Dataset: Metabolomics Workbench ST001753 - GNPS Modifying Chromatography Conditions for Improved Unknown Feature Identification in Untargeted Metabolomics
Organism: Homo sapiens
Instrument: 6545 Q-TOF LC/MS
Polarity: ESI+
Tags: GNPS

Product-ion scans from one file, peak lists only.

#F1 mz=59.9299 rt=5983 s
59.9305:608 45.0578:362 44.0504:999

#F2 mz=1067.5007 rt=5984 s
1067.5085:500 1021.4912:225 1000.5131:97 999.5105:366 932.5298:187 931.5311:999 667.5257:155 376.9606:287 286.9847:104 124.9370:165

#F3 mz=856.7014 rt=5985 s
856.7026:999 673.5225:233 598.4904:294 342.1794:263 277.2133:204 262.2526:300 241.1930:383 184.0710:603 183.1002:345 125.1214:241

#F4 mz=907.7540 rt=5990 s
647.4934:303 630.5490:179 616.5113:165 608.4833:195 607.4951:215 599.5010:231 295.1151:180 286.9901:999 235.1621:163 153.0903:279

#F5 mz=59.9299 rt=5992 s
59.9306:999 45.0575:245 44.0505:868 43.0187:57

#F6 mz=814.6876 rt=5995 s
729.4846:73 698.5923:57 681.4362:47 559.4376:39 383.1471:87 186.0777:46 184.0721:211 121.0509:56 59.0731:72 46.0661:999

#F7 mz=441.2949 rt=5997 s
441.2954:999 409.0549:101 332.0446:52 319.7841:43 315.1497:126 287.0086:68 283.1385:42 245.1921:26 241.1526:23 215.8455:39

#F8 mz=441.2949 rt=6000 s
441.2972:999 410.1955:15 395.0281:18 315.1554:97 310.9285:29 236.9320:41 185.9583:20 111.1144:102 90.9763:163 69.0697:103

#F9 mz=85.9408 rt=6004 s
58.0635:98 57.9415:356 56.9420:429 44.0491:999 40.9702:536

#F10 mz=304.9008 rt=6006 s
258.1926:224 228.8868:226 198.8772:227 169.8668:275 168.8661:999 158.9730:233 147.1158:284 96.9359:353 95.0837:231 90.9758:221

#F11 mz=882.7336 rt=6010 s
882.7216:999 739.4662:278 571.4581:250 491.2700:267 201.1243:369 184.0698:539 131.0831:265 123.1160:147 121.0989:387 88.1125:168

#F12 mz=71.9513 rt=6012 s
71.9518:37 70.0638:106 57.0563:69 56.0492:141 55.9569:127 44.0501:999 42.0343:204

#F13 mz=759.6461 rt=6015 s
759.6436:36 495.4355:62 487.3651:34 370.3509:82 369.3498:26 185.0732:95 184.0717:538 161.1306:36 100.1129:27 46.0657:999

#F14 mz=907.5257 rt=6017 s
907.5262:999 633.4933:70 632.4968:59 630.5492:52 607.4867:123 578.5170:82 286.9915:63 283.0121:62 279.2147:59 184.0757:105

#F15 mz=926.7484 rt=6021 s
891.7334:384 605.4675:418 575.4958:886 370.3475:457 369.3481:999 332.3314:500 324.9989:434 285.2189:511 215.1416:434 147.9318:386

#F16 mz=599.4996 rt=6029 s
599.5073:999 313.2698:550 313.2471:411 231.2077:302 127.0718:400 109.0994:331 97.0628:471 83.0088:432 82.0714:266 73.0659:773

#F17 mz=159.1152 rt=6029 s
144.0921:52 129.0686:81 117.0692:45 105.0699:37 98.9612:634 96.9369:420 68.9423:44 57.9350:999 52.9489:293 51.9413:68

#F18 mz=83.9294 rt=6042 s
67.9346:36 55.0559:465 54.9377:173 51.9411:999 42.0426:575 42.0337:256

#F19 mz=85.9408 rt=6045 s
69.0695:338 58.0637:428 57.9392:999 44.0506:520 44.0137:993 40.9705:544

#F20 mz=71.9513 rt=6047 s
71.9522:302 58.0647:78 57.0557:36 56.0503:257 55.9349:95 44.0506:999 42.0342:176

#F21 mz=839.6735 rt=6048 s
839.6698:999 757.6944:35 754.4704:149 670.5398:54 648.9037:83 579.5212:44 263.1533:57 247.1673:50 123.0391:88 86.0592:127

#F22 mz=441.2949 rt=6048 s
441.2957:999 409.1573:55 367.8043:81 363.7892:61 338.0329:49 278.8131:37 237.0494:33 157.1340:52 90.9782:151 87.9810:56

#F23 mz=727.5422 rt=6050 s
727.5400:999 725.9982:32 711.1288:27 687.5505:23 683.4211:21 669.4970:21 659.2793:51 369.3464:63 361.2654:23 149.1307:26

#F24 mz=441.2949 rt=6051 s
441.2951:999 367.8039:54 334.1591:55 315.1536:82 203.0885:74 195.8839:60 180.0712:58 158.9628:154 136.0443:57 90.9772:80

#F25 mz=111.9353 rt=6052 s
81.9380:719 72.9364:507 71.9283:643 70.9428:178 65.0649:55 65.0398:999 56.9428:205

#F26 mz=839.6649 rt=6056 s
839.6745:999 764.6666:93 743.6334:73 593.4963:103 566.5275:66 387.2791:112 264.9238:96 206.0185:74 165.1287:79 86.0599:145

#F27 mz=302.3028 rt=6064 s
302.3052:999 187.1490:73 181.9018:136 166.8679:64 165.8746:182 121.8815:71 102.0906:109 70.0666:78 60.0808:92 57.0712:178

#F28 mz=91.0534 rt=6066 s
91.0540:759 71.9275:91 65.0395:999

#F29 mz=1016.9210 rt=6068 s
1016.9194:999 370.3514:369 369.3513:537 235.2373:143 226.9482:67 219.2052:44 215.1774:44 178.1601:56 166.1667:45 161.1309:129

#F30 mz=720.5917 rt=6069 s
370.3529:149 369.3506:999 335.2064:65 328.3037:73 317.2118:131 259.2370:61 187.0660:74 164.9312:76 149.1299:70 85.1019:66

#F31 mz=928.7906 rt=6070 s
928.8008:873 893.7446:328 631.5674:358 629.5483:999 629.4731:352 603.5271:528 601.5211:629 577.5170:317 281.2594:278 169.1188:286

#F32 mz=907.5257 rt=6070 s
907.5270:999 630.5446:44 628.5388:46 627.4600:42 286.9900:67 184.0711:44 175.1472:53 152.1520:37 60.0821:37 57.0344:58

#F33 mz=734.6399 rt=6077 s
670.5582:39 648.8566:44 562.0993:77 462.8580:38 437.3478:35 369.3411:37 115.0751:100 46.0661:999

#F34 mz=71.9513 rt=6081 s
71.9519:188 57.0571:205 56.0498:204 55.9335:168 44.0503:999 42.0340:339 41.0396:68

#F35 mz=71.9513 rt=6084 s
71.9519:193 70.0666:75 57.0583:198 56.0491:304 55.9338:89 44.0499:999 42.0861:59

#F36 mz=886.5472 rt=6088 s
886.5456:999 869.7310:93 627.5338:453 613.4852:249 601.5114:134 599.5027:199 591.4918:137 589.4810:432 587.4648:166 283.0178:258

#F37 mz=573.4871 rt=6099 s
405.8793:499 391.8167:626 386.8398:699 313.2703:657 169.0322:780 163.1442:636 158.9624:732 133.0838:825 111.0824:999 85.0986:705

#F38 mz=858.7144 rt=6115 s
814.3987:677 784.6799:389 754.5942:207 667.5188:568 653.5455:471 606.3811:304 590.4711:323 283.0170:999 184.0735:507 60.0816:502

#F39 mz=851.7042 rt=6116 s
737.8581:314 675.0610:326 653.5057:410 543.9013:364 527.3929:398 440.8683:397 226.9463:999 158.9622:690 157.0805:284 128.1084:383

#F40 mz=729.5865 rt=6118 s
714.9323:120 665.7507:121 627.3889:244 569.1477:497 457.7726:380 418.1763:380 184.0692:187 123.1128:273 90.9776:999 64.9778:450

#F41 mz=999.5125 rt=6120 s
999.5198:367 932.5270:134 931.5236:381 881.7462:54 286.9879:94 169.0989:55 101.1152:85 100.1116:999 88.1140:82 83.0827:52

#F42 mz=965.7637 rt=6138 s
965.7542:999 930.7560:136 647.4958:70 623.4915:63 604.5337:92 602.5212:121 601.5115:61 212.1522:108 173.1362:73 46.0657:415

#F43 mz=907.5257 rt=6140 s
907.5231:999 875.4846:86 847.6667:74 665.5003:108 651.9338:85 630.5480:299 368.2534:107 286.9902:199 283.0179:121 193.0426:73

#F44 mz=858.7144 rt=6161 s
655.8138:509 603.5211:425 283.0156:271 235.0934:435 226.9502:999 184.0749:371 175.0753:410 136.0468:428 86.0951:311 46.0663:439

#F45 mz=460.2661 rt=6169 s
415.2105:65 398.1965:69 384.8658:58 367.7899:56 323.8408:67 242.9311:61 217.1216:221 101.1142:134 69.0336:104 46.0657:999

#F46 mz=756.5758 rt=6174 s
697.4792:246 695.6200:396 689.5673:627 598.4574:409 548.8355:931 536.7684:386 484.8575:475 398.8877:655 184.0704:999 146.9805:870

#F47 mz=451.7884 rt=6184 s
433.3777:647 361.7995:541 316.8011:999 287.7885:437 243.1729:200 235.9040:412 181.1851:691 173.1087:426 172.8577:631 72.0862:235

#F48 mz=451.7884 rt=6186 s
385.1823:211 361.7905:999 338.8085:343 316.7955:377 292.8604:409 271.9059:196 271.8001:250 170.8651:200 149.0195:795 97.0254:233

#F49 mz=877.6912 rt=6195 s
877.6785:999 810.6067:210 810.5831:197 809.6422:329 809.5847:511 605.4589:162 288.9153:220 226.9510:275 158.9613:191 46.0667:405

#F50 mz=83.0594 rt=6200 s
83.0596:451 56.0492:458 55.0553:999 42.0337:312 41.0387:330

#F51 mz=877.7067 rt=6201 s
860.8989:185 809.5850:999 750.5197:222 626.5087:201 621.5277:199 617.5496:294 578.5081:237 576.5045:276 267.2696:330 226.9493:383

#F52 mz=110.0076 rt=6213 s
92.0909:21 92.0508:491 82.0645:22 68.9823:999 68.0503:367

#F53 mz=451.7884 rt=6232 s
361.7873:286 325.8500:548 317.7996:719 315.8000:888 254.1474:442 230.9974:859 170.8615:390 101.0598:999 86.0300:503 46.0649:670

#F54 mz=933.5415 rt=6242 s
933.5405:999 860.9086:33 855.5038:50 651.5170:36 487.2240:30 430.9152:42 286.9891:76 233.1156:39 71.0833:52 46.0660:437

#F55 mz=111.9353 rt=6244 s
81.0303:720 80.0763:67 80.0459:925 78.0398:437 72.9365:269 71.9290:999 70.9781:150 70.9424:529 65.9374:206 55.0551:975

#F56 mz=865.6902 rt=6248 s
865.6841:999 724.3524:78 629.5513:74 606.5504:129 605.5455:364 317.2058:101 252.1912:131 216.9206:74 156.9850:92 46.0656:113

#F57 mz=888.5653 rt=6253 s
888.5634:907 871.7327:200 629.5475:196 628.5335:214 615.4982:809 601.5172:104 591.4957:624 589.4835:312 575.5012:999 283.0173:315

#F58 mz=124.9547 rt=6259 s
83.9289:676 57.9349:214 45.0549:35 45.0337:999

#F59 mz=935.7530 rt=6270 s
935.7631:999 875.6988:88 781.5311:89 574.8856:97 362.9197:83 302.2145:128 283.0145:81 195.1184:151 100.1101:99 67.0546:88

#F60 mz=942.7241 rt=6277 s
942.7232:999 908.7709:90 907.7701:573 807.9315:106 603.5333:127 554.7951:136 286.2188:85 239.9644:104 74.0950:104 46.0656:433

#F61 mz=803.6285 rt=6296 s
803.6349:999 718.0818:324 586.4807:209 578.5204:392 506.4182:806 504.4071:442 229.1597:367 187.0331:267 184.0737:476 139.1498:277

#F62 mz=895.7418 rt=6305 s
895.7357:999 828.5419:95 613.4846:101 603.5320:103 489.3530:59 303.2239:57 219.1738:88 184.0683:79 158.9655:103 100.1141:85

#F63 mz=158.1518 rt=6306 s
98.9616:559 96.9369:435 94.9430:68 85.9274:94 84.9364:79 57.9349:999 57.0703:100 53.9488:77 52.9483:258 46.0299:175

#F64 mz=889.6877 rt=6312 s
889.6847:999 629.5474:648 616.4918:162 591.5007:150 584.3283:213 317.2042:163 285.0042:138 269.2218:161 226.9478:170 135.1180:163

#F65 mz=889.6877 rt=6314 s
889.6925:999 630.5422:223 629.5482:311 616.4983:153 590.4813:208 578.5142:213 341.3038:241 283.0132:190 149.1350:170 57.0718:160

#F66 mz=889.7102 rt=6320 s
821.6353:242 630.5453:275 629.5419:999 616.4927:353 577.5175:270 570.4592:240 543.4448:272 191.1783:298 141.0890:460 99.0817:247

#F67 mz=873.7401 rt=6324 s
873.7404:999 806.5675:168 805.5575:139 616.4976:139 597.4856:62 460.3289:77 352.2540:77 241.1918:102 180.1415:81 179.1453:102

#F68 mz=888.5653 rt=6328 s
888.5609:999 871.7378:278 629.5529:253 615.4976:697 603.5360:217 589.4802:625 577.5151:416 283.0168:365 277.2166:878 179.1411:215

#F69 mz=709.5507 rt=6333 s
709.5521:588 370.3533:46 369.3420:30 341.2074:121 301.2093:28 277.2122:21 74.0972:35 46.0657:999

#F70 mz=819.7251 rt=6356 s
734.4883:25 683.7744:21 549.4850:30 515.3997:34 325.2106:29 157.1295:21 86.0593:22 46.0658:999

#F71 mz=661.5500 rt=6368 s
661.5524:999 525.7899:33 457.3084:81 412.0126:47 398.8308:89 374.8833:100 321.8706:33 293.2108:318 184.0685:49 158.9580:68

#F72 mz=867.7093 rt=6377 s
867.7166:999 854.5254:58 827.1260:41 800.8826:105 663.7514:37 568.4848:60 311.9697:92 226.9495:73 214.2036:38 46.0667:165

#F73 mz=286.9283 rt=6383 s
210.9138:425 194.8838:188 184.8598:98 180.9052:124 172.8605:84 166.9230:105 165.8720:269 164.8727:999 120.8805:82 44.0496:93

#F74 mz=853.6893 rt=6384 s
853.7007:569 851.5546:345 778.5568:375 607.5536:628 581.7822:464 580.5375:999 579.5255:731 414.8730:651 239.2393:458 64.9790:494

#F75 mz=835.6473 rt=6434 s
818.6930:440 813.5012:237 683.9207:361 525.4678:286 524.4742:999 462.3651:328 379.0527:395 290.8488:287 226.9519:331 86.0586:291

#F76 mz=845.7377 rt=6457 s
617.4426:28 608.5781:22 571.5002:22 201.1614:21 46.0656:999

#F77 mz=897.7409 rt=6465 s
897.7394:999 641.5086:130 624.8640:50 617.5038:89 615.4946:175 603.5319:186 277.2140:205 179.1436:50 100.1122:784 75.0999:78

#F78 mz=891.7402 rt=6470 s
846.4584:334 687.6731:506 618.5113:937 593.5145:342 592.5049:479 591.4918:999 255.1198:329 226.9506:587 201.1617:411 90.9770:316

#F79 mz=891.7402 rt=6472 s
874.7579:375 823.6665:477 649.4324:205 631.5569:331 618.5209:999 592.5019:500 578.5205:175 577.5239:242 259.2024:188 226.1007:217

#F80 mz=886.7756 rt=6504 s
886.7671:768 853.0703:477 819.0745:345 811.9587:502 738.8246:326 627.5264:999 449.2836:988 407.2463:591 283.0136:695 282.9864:427

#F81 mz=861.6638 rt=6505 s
828.0381:440 673.1193:315 671.9684:300 583.4470:422 579.2721:302 577.5112:373 550.4855:999 549.4829:860 226.9447:487 199.1470:565

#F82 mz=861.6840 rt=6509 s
798.6331:442 760.5956:366 746.5897:308 576.4962:368 550.4866:358 549.4838:999 433.3218:344 311.2553:994 101.1165:571 64.9780:498

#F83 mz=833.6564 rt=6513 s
833.6598:999 828.0679:87 657.5656:96 508.2442:126 466.2263:164 430.0886:115 335.2211:146 198.1502:118 120.9654:106 46.0657:177

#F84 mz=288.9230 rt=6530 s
196.8774:157 184.9144:163 182.9010:149 166.8718:240 154.8740:151 144.9887:238 112.9701:226 110.9727:265 90.9765:999 89.0585:242

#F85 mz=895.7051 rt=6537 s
771.6174:275 631.7922:320 537.1976:209 467.3254:174 429.3709:213 347.1640:170 245.2214:171 101.1155:199 90.9766:317 46.0660:999

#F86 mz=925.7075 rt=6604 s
925.7213:166 825.6231:221 781.6171:173 780.6227:226 770.6094:152 770.5820:154 769.5922:529 740.5745:184 657.4818:163 100.1135:999

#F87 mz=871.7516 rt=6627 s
804.5537:128 803.5346:47 643.4631:31 576.5015:34 400.6637:32 109.1016:44 95.0867:92 47.0640:43 46.0656:999 45.0445:63

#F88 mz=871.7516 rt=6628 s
837.5316:61 804.5599:77 544.4407:44 443.3465:43 439.1946:64 351.2319:142 276.0970:94 226.9522:44 137.0925:60 46.0662:999

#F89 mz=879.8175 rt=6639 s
879.8182:332 607.5536:66 606.5525:842 605.5489:385 580.5375:887 579.5297:398 578.5212:999 577.5150:324 267.2649:57 57.0698:143

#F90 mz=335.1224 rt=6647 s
335.1270:847 333.1512:533 303.1305:262 239.0656:416 238.8767:220 197.8800:472 197.8237:754 170.9255:999 83.0506:341 69.0686:500

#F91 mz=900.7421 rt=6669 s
862.7872:220 851.6722:356 833.5287:335 832.5866:999 826.8062:240 783.1101:290 628.9070:266 602.5872:463 575.4929:340 548.2457:242

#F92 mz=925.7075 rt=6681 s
880.6971:228 879.7067:296 826.6290:264 825.6216:890 780.6232:323 770.5963:220 769.5927:999 656.4999:290 195.0965:285 100.1127:470

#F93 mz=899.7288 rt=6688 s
899.7186:999 832.5741:44 831.5653:27 644.4734:26 626.5948:24 619.5252:34 310.2434:36 226.9544:36 135.1182:38 74.0969:58

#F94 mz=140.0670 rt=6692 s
112.0759:159 96.0757:302 95.9716:104 83.9300:999 81.0536:134 70.0648:140 65.9402:201 57.9351:180 54.9476:690 51.9407:291

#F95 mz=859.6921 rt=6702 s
759.6935:293 724.5310:328 692.8224:485 593.4025:377 442.3052:523 441.3014:602 339.2891:999 247.1640:543 228.9543:577 205.1188:475

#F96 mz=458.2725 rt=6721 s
338.2073:357 321.9226:557 295.2052:381 292.1808:359 284.2642:440 281.1123:444 219.1411:238 146.9039:349 123.0398:999 121.0492:730

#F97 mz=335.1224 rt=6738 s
335.1217:999 293.0650:88 289.2094:115 240.9837:363 188.8618:165 180.9562:274 127.9645:512 105.0340:761 95.0825:634 90.9753:301

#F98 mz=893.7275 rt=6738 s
825.6785:795 819.9464:599 620.5253:954 596.4641:999 594.4617:727 579.5199:760 577.5267:588 574.4884:543 406.9169:757 156.9864:547

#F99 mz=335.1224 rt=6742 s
319.0840:292 303.1422:350 299.2559:381 249.9753:62 228.9126:176 217.0479:200 91.0977:28 91.0556:999 73.9496:74 64.9770:940

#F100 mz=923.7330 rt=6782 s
923.7313:999 787.8406:22 720.8759:23 669.6097:24 650.8677:26 641.4979:54 640.5403:30 606.5477:19 510.3625:33 158.9610:40

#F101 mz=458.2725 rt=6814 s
383.8846:574 351.8246:330 349.8037:243 347.1667:388 292.8642:234 253.8783:535 185.1159:665 183.0592:999 175.0125:485 80.9381:286

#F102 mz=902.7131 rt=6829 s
902.7042:999 856.6950:331 834.5881:641 803.6169:362 802.6241:448 772.6224:391 756.6198:444 746.5911:407 744.5770:362 462.3714:341

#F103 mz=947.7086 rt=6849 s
947.7090:999 925.5446:18 902.8408:42 811.5876:13 665.8042:39 660.7984:13 606.8143:13 295.1076:33 77.0374:37 46.0652:286

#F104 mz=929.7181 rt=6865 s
897.7635:444 896.5248:277 880.7693:288 861.6953:999 725.5499:396 599.4999:277 452.3688:547 292.9542:325 199.1512:290 100.1110:604

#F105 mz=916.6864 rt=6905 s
916.6818:999 849.6923:179 815.2668:25 780.5535:41 566.8824:34 521.4170:29 498.9066:26 430.9063:28 200.9520:29 46.0659:62

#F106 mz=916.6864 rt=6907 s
916.6853:999 872.9543:27 849.6949:269 780.5557:26 619.5247:92 472.1667:34 265.2473:30 226.9449:70 158.9650:43 137.1340:44

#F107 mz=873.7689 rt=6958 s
842.9885:90 806.5549:39 805.5846:36 805.5446:36 628.8604:26 601.8967:52 423.2681:23 146.9837:41 81.0688:28 46.0659:999

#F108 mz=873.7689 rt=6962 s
806.5612:53 805.5688:38 647.4942:52 571.4672:20 534.7314:24 533.8112:21 337.2680:26 336.9195:25 245.0725:26 46.0658:999

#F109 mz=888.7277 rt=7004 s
871.7320:37 867.3798:64 843.7072:29 605.5352:39 578.5106:99 577.5178:999 575.5057:47 425.1355:36 226.9499:31 109.1001:46

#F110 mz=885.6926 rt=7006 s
885.6814:825 854.7936:475 800.6731:526 625.5119:609 613.2979:718 435.3079:518 418.8223:529 229.0410:999 88.9764:718 60.0796:776

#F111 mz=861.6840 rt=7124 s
861.6802:638 825.1750:376 794.5017:253 730.9821:459 650.5194:685 640.7845:217 628.4515:337 575.4521:182 565.4121:275 60.0814:999

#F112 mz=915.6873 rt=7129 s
915.6868:999 780.5454:70 745.4738:87 700.5640:61 604.5343:411 595.4697:55 578.5221:59 506.8964:65 112.0843:63 100.1102:177

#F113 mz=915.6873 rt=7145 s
915.6802:349 898.7640:150 780.5452:70 723.2512:104 712.8279:75 604.5366:999 603.5298:518 339.2839:78 226.9494:100 100.1117:182

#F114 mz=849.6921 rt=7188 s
849.6934:316 782.5465:38 781.5530:27 714.7276:20 226.9493:24 46.0658:999

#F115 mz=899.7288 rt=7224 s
882.7456:133 832.5751:195 717.7126:133 693.6113:88 601.5087:202 245.1852:219 145.0982:155 123.1132:158 76.9941:92 46.0652:999

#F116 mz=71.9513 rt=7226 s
71.9498:58 70.0641:216 44.0500:706 44.0135:248 43.0427:42 42.0344:999 40.1542:26

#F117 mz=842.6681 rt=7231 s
842.6680:999 811.0013:17 634.8693:15 577.7131:20 541.7756:21 536.7497:15 521.0042:10 505.3949:17 131.0689:50 40.9610:47

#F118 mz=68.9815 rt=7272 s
51.5324:43 42.0347:999
